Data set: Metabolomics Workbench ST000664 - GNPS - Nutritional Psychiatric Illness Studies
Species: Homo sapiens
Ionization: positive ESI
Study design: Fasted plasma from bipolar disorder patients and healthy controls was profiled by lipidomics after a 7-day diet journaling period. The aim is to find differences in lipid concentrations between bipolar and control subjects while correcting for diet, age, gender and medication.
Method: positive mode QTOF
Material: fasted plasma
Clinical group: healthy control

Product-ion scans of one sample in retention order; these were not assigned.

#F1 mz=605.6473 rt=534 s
peakList = {217.0166: 999, 411.0437: 239}

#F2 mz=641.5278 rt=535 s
peakList = {195.0323: 43, 340.2866: 47, 341.3041: 182, 342.3051: 49, 371.0491: 65, 389.0560: 65, 606.5576: 288, 607.5681: 999, 608.5483: 52, 623.6479: 124}

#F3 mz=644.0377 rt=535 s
peakList = {341.3061: 323, 342.3096: 373, 343.3126: 30, 606.6164: 23, 607.5676: 49, 608.5684: 999, 609.5757: 383, 626.5812: 40}

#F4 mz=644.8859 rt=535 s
peakList = {341.3059: 140, 342.3097: 257, 343.3127: 188, 607.5688: 80, 608.5706: 67, 609.5718: 999, 627.5839: 43}

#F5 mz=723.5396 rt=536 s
peakList = {323.2274: 259, 341.2361: 52, 379.2526: 31, 397.2635: 21, 607.4990: 10, 663.5251: 388, 681.5297: 8, 706.5057: 19, 721.2165: 8, 723.5461: 999}

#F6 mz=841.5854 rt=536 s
peakList = {184.0725: 42, 217.0180: 520, 647.5591: 999, 841.5844: 741}

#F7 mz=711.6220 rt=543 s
peakList = {59.0629: 221, 60.0636: 9, 264.2776: 9, 338.2094: 8, 478.3260: 7, 632.6439: 23, 635.6546: 20, 653.6669: 11, 709.3459: 13, 711.6243: 999}

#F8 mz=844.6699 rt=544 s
peakList = {116.9675: 42, 184.0734: 383, 185.0770: 36, 195.0357: 824, 632.6292: 48, 650.5723: 41, 784.4780: 50, 784.6062: 52, 786.5979: 401, 844.6703: 999}

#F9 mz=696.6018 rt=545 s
peakList = {293.2101: 74, 311.2216: 61, 339.2910: 123, 341.3056: 93, 369.3522: 628, 397.3295: 58, 579.5375: 113, 581.5422: 999, 678.6821: 215, 696.6088: 744}

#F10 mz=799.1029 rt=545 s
peakList = {217.0186: 526, 393.0389: 31, 411.0486: 999, 587.0607: 50, 605.0778: 326, 799.1053: 188}

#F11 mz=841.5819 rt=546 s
peakList = {184.0744: 56, 217.0183: 536, 647.5621: 999, 764.5288: 26, 783.5790: 49, 841.5903: 864}

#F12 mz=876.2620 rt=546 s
peakList = {59.0621: 56, 184.0711: 64, 577.5203: 40, 603.5385: 20, 647.5564: 8, 772.6070: 9, 816.0815: 14, 816.5916: 9, 832.7668: 19, 876.2656: 999}

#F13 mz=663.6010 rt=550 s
peakList = {59.0630: 983, 195.0376: 85, 323.2301: 567, 369.3546: 219, 439.2075: 255, 495.2511: 288, 495.2733: 457, 551.3219: 232, 607.3926: 999, 628.6144: 561}

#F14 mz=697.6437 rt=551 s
peakList = {59.0628: 171, 339.2861: 18, 340.2924: 21, 342.3017: 21, 582.5444: 123, 634.6578: 17, 662.6323: 21, 674.6310: 18, 679.6686: 42, 697.6400: 999}

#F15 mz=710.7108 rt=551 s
peakList = {59.0624: 111, 411.3463: 27, 439.3706: 15, 465.3952: 16, 493.4260: 35, 521.4571: 39, 647.6516: 10, 652.6548: 22, 652.6801: 12, 710.7087: 999}

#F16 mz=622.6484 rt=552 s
peakList = {254.2873: 25, 268.2990: 218, 286.3114: 41, 321.2801: 358, 325.3100: 310, 340.3607: 35, 354.3696: 69, 371.0633: 31, 604.6390: 269, 622.6413: 999}

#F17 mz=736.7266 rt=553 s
peakList = {59.0632: 91, 179.0006: 112, 431.2829: 168, 449.2933: 83, 519.4390: 190, 683.5629: 147, 701.5724: 372, 719.5224: 81, 719.5887: 254, 736.7279: 999}

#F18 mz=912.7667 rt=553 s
peakList = {575.5109: 37, 599.5051: 175, 601.5167: 56, 613.4813: 69, 615.4960: 393, 617.5126: 68, 877.7266: 60, 877.7690: 40, 895.7335: 210, 912.7584: 999}

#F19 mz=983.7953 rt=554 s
peakList = {429.3732: 996, 430.3808: 50, 445.3665: 452, 446.3766: 30, 503.4175: 44, 789.6064: 97, 907.7101: 25, 923.5358: 29, 923.6113: 26, 983.7999: 999}

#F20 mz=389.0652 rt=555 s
peakList = {116.9684: 271, 134.9783: 39, 195.0365: 999, 371.0549: 188, 389.0656: 61}

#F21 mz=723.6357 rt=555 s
peakList = {59.0628: 126, 323.2299: 110, 335.2232: 24, 608.5814: 38, 663.5115: 36, 663.5385: 40, 664.6683: 21, 688.6407: 30, 706.5178: 48, 723.6383: 999}

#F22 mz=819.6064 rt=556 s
peakList = {116.9685: 45, 195.0360: 999, 337.2397: 56, 696.5845: 93, 697.5953: 57, 699.5948: 48, 759.5852: 614, 760.5940: 92, 761.5891: 91, 819.6136: 551}

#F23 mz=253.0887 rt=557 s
peakList = {59.0636: 468, 88.9381: 32, 114.9528: 27, 116.9690: 756, 134.9791: 60, 152.9905: 34, 195.0373: 999, 253.0926: 109}

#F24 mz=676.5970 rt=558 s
peakList = {360.3529: 178, 361.3566: 187, 640.6286: 56, 641.6302: 999, 659.6440: 36}

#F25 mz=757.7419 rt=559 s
peakList = {83.0870: 21, 100.1130: 290, 184.0725: 15, 337.2401: 59, 338.2441: 62, 637.5438: 16, 675.5875: 289, 696.5919: 16, 697.5889: 239, 757.7422: 999}

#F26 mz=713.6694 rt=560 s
peakList = {59.0628: 227, 341.2959: 15, 369.3460: 40, 440.3427: 17, 635.5762: 21, 635.6025: 28, 636.5927: 21, 678.6142: 14, 696.5776: 29, 713.6649: 999}

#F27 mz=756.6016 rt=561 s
peakList = {184.0743: 15, 337.2415: 209, 355.2521: 39, 397.2931: 36, 416.3059: 15, 633.5391: 12, 696.5859: 364, 697.5963: 14, 714.6097: 22, 756.6031: 999}

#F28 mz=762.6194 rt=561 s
peakList = {184.0730: 61, 463.3748: 66, 465.3942: 123, 491.4121: 32, 545.4597: 34, 573.4857: 35, 601.5192: 77, 680.6204: 904, 702.6058: 61, 762.6270: 999}

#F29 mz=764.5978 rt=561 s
peakList = {343.2582: 192, 465.3832: 141, 547.4817: 100, 579.5353: 543, 603.5349: 93, 679.6256: 149, 680.6298: 136, 682.6246: 999, 702.6000: 745, 747.6594: 104}

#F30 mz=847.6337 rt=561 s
peakList = {116.9678: 57, 195.0355: 999, 675.6046: 26, 680.6148: 44, 847.6305: 424}
